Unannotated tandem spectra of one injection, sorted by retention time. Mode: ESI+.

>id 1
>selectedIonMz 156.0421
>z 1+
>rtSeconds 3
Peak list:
> 156.042 1000
> 74.097 145
> 113.964 142
> 131.974 104
> 130.063 104
> 72.938 103
> 90.948 33
> 127.964 19

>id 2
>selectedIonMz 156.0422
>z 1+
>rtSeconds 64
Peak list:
> 156.042 1000
> 113.964 205
> 74.097 185
> 130.063 136
> 72.938 118
> 131.975 110
> 90.948 57
> 115.965 48
> 73.938 21
> 85.968 20

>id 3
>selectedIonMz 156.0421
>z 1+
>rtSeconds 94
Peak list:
> 156.042 1000
> 74.097 195
> 113.964 176
> 131.974 141
> 72.938 138
> 130.063 86
> 90.948 74
> 115.964 40
> 63.952 20
> 108.959 20
> 62.913 16

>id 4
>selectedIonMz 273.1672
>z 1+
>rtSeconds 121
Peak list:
> 273.168 1000
> 256.227 121
> 168.991 63
> 86.097 53
> 199.178 47
> 58.066 43

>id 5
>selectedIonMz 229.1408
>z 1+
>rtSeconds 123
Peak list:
> 229.141 1000
> 58.066 53
> 70.065 49
> 166.903 43

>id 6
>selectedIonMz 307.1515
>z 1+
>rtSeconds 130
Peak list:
> 307.151 1000
> 171.014 344
> 190.144 135
> 239.112 96
> 219.137 92
> 155.020 83
> 126.127 74
> 249.111 73
> 179.106 56
> 106.095 48

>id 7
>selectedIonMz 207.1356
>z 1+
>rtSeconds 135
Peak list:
> 207.136 1000
> 123.081 80
> 115.964 70
> 161.133 63
> 151.112 60
> 165.113 54
> 149.096 52
> 95.086 47
> 119.086 47
> 161.096 46
> 189.128 43
> 121.101 40
> 105.070 38
> 133.101 37
> 166.097 33
> 149.133 30
> 151.076 29
> 81.070 29

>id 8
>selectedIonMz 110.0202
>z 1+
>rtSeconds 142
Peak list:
> 87.005 1000
> 96.010 167
> 67.055 118
> 97.010 77
> 88.005 74
> 81.071 49
> 72.938 49
> 77.999 41
> 86.007 32
> 90.948 26

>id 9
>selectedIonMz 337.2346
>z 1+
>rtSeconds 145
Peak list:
> 337.234 1000
> 279.192 126
> 319.223 32
> 95.087 23
> 97.102 19
> 121.101 18
> 247.740 16
> 135.991 14
> 59.032 13
> 75.888 13

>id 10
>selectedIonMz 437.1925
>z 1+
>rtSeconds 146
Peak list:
> 437.194 1000
> 86.722 48
> 86.745 47
> 134.304 44
> 62.843 44
> 136.905 44
> 115.432 42
> 90.511 42
> 71.717 42
> 58.092 36
> 51.520 35

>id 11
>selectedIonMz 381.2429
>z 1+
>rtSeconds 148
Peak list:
> 381.245 1000
> 145.042 45
> 287.337 37
> 57.071 31
> 130.877 30
> 59.050 29
> 63.889 25

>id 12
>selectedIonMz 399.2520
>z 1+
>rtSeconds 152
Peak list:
> 296.295 1000
> 57.071 148
> 199.073 115
> 297.299 72
> 101.097 56
> 83.086 46
> 55.055 39
> 380.316 38
> 95.086 28
> 299.161 27
> 81.070 26
> 287.028 25
> 71.086 24
> 85.102 22
> 381.317 22
> 309.281 22
> 143.012 21

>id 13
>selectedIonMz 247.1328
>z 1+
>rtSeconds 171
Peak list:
> 225.043 1000
> 57.071 557
> 149.024 550
> 227.023 214
> 69.018 43

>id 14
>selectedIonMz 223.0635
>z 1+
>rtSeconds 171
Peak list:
> 223.064 1000
> 73.048 119
> 189.880 98
> 180.199 92
> 190.137 86

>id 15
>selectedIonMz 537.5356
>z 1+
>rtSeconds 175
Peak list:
> 282.279 1000
> 299.305 215
> 281.294 167
> 283.283 121
> 310.312 65
> 175.065 58
> 149.118 56

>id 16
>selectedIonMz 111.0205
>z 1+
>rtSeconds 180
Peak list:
> 69.045 1000
> 87.005 984
> 83.061 775
> 70.041 762
> 70.066 433
> 88.005 395
> 55.055 395
> 56.050 357
> 58.009 307
> 54.057 267
> 57.052 261

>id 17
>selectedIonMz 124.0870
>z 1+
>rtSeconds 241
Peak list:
> 124.087 1000
> 96.863 56
> 53.959 55

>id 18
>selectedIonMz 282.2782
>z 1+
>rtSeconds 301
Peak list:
> 282.278 1000
> 152.050 73
> 92.341 69
> 127.646 69
> 55.509 53
> 58.318 47

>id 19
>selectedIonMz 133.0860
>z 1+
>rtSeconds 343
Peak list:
> 89.061 1000
> 64.928 768
> 123.965 668
> 89.002 275
> 98.008 156
> 85.877 100
> 54.994 91

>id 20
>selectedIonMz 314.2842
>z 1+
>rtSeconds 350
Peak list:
> 314.285 1000
> 58.066 34
> 92.007 27
> 214.194 25
> 72.081 25
> 73.985 24
> 112.115 22

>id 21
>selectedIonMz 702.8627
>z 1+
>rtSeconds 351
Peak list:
> 226.952 1000
> 158.964 616
> 90.977 529
> 362.926 184
> 294.940 71
> 677.950 38
> 140.063 31
> 224.256 31
> 329.726 30
> 125.828 29

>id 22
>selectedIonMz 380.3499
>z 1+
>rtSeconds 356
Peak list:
> 380.351 1000
> 80.949 159
> 283.912 61
> 217.942 61
> 190.899 57
> 118.144 54

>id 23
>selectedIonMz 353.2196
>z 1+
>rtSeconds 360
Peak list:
> 230.140 1000
> 124.087 220
> 148.087 160
> 80.949 50
> 83.061 42
> 231.143 33
> 90.978 24
> 262.172 21
> 185.021 20

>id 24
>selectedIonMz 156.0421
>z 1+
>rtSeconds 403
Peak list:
> 113.964 1000
> 156.042 986
> 72.938 762
> 131.974 625
> 90.948 272
> 74.097 159
> 115.964 151
> 130.063 105
> 114.967 84
> 108.959 76
> 132.976 53
> 133.974 52
> 74.938 50
> 132.960 39
> 73.938 36
> 112.052 24

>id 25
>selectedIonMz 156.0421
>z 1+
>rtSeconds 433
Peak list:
> 156.042 1000
> 113.964 416
> 72.938 271
> 131.975 224
> 74.097 171
> 130.063 141
> 90.948 134
> 115.964 45
> 114.965 43
> 133.975 26
> 132.977 23
> 142.967 21
> 73.938 20
> 137.143 19
> 108.959 19
> 57.981 16

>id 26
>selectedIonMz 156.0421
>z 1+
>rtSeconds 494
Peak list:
> 156.042 1000
> 113.964 470
> 72.938 240
> 131.974 232
> 130.063 168
> 74.097 153
> 90.948 107
> 115.965 73
> 132.975 35
> 133.975 27
> 108.959 24
> 108.067 21
> 53.940 21
> 104.897 20

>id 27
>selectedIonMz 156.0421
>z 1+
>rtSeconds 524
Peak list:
> 156.042 1000
> 113.964 336
> 131.974 241
> 72.938 215
> 74.097 116
> 130.063 101
> 90.948 73
> 115.964 38
> 132.959 30
> 114.965 30
> 141.959 27
> 73.938 24
> 113.874 19
> 54.010 18

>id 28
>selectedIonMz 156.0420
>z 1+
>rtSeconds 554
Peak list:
> 156.042 1000
> 113.964 503
> 72.938 296
> 131.975 240
> 74.097 177
> 90.948 143
> 130.063 141
> 115.964 64
> 108.959 60
> 133.975 50
> 132.976 45
> 114.967 31
> 104.871 25
> 136.865 23
> 56.966 23
> 150.939 21
> 150.875 21
> 90.937 20

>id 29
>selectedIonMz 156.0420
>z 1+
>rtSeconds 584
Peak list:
> 156.042 1000
> 113.964 392
> 72.938 356
> 131.974 298
> 74.097 159
> 130.063 113
> 90.948 97
> 115.964 68
> 108.959 44
> 133.975 30

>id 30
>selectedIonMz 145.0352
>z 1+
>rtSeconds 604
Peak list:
> 122.019 1000
> 97.008 107
> 84.960 101
> 121.966 90
> 145.035 44
> 79.022 30
> 102.971 25
> 120.981 22

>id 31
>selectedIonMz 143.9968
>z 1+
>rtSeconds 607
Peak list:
> 122.020 1000
> 84.960 590
> 121.966 180
> 88.024 168
> 102.971 132
> 120.024 115
> 79.018 108
> 97.008 92
> 120.981 83
> 95.016 46
> 134.013 41
> 93.037 41
> 79.022 38
> 56.965 37
> 120.965 29
> 143.997 27
> 61.011 25
> 116.002 25

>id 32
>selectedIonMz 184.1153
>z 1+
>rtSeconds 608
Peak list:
> 95.016 1000
> 161.099 856
> 81.071 658
> 79.022 416
> 93.037 402
> 77.006 156
> 61.011 133
> 184.113 112
> 84.960 97
> 81.001 75
> 58.066 75
> 113.027 67
> 75.027 66
> 179.109 63
> 96.996 60
> 59.074 48
> 118.033 47
> 62.990 47

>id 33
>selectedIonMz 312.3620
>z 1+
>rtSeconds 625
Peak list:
> 312.362 1000
> 231.234 57
> 248.285 57
> 201.116 50
> 122.913 48
> 124.079 46

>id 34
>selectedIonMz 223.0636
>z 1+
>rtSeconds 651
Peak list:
> 223.064 1000
> 208.993 620
> 137.506 551
> 147.521 537
> 71.765 530
> 92.239 504

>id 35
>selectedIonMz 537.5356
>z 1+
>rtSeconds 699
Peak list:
> 282.279 1000
> 281.295 314
> 299.305 167
> 283.284 58
> 260.181 50
> 530.026 49
> 461.252 45
> 170.866 42
> 139.980 40

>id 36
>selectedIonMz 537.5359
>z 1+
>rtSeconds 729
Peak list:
> 282.279 1000
> 281.295 359
> 299.306 292
> 283.283 104
> 427.023 67
> 491.745 61
> 477.556 61
> 69.071 45

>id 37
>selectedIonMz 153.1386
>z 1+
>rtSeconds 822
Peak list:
> 153.139 1000
> 89.003 45

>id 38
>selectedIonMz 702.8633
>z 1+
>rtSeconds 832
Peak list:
> 226.951 1000
> 158.964 598
> 90.977 540
> 362.926 155
> 294.939 46
> 430.913 42
> 103.103 33
> 74.910 28

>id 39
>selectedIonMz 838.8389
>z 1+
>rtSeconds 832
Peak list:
> 226.951 1000
> 158.964 464
> 90.977 376
> 362.926 207
> 430.913 134
> 781.575 83
> 692.107 78
> 140.038 68
> 598.452 64
> 469.506 62
> 124.032 61
> 439.683 61
> 446.290 60
> 232.179 60
> 494.590 59
> 83.909 55

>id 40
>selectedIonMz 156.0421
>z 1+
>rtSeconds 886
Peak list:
> 156.042 1000
> 113.964 969
> 131.974 705
> 72.938 613
> 90.948 300
> 74.097 166
> 130.063 111
> 115.964 108
> 108.959 91
> 114.966 87
> 132.977 68
> 73.938 56
> 133.975 45
> 74.938 40
> 132.960 38
> 116.002 23

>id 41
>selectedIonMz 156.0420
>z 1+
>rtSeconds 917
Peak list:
> 156.042 1000
> 113.964 472
> 131.974 372
> 72.938 351
> 74.097 175
> 90.948 136
> 130.063 110
> 115.964 47
> 108.959 45
> 114.966 42
> 132.959 41
> 132.975 40
> 133.976 30
> 73.938 24

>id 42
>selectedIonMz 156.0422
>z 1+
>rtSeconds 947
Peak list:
> 156.042 1000
> 113.964 444
> 72.938 312
> 131.974 268
> 74.097 210
> 130.063 122
> 90.948 122
> 115.964 68
> 108.959 39
> 114.966 34
> 132.959 27
> 61.937 18
> 56.083 18

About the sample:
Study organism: Rattus norvegicus
Mass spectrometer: Q Exactive
Method: wash method
Project: ONR Primary - Stool and Plasma
Keywords: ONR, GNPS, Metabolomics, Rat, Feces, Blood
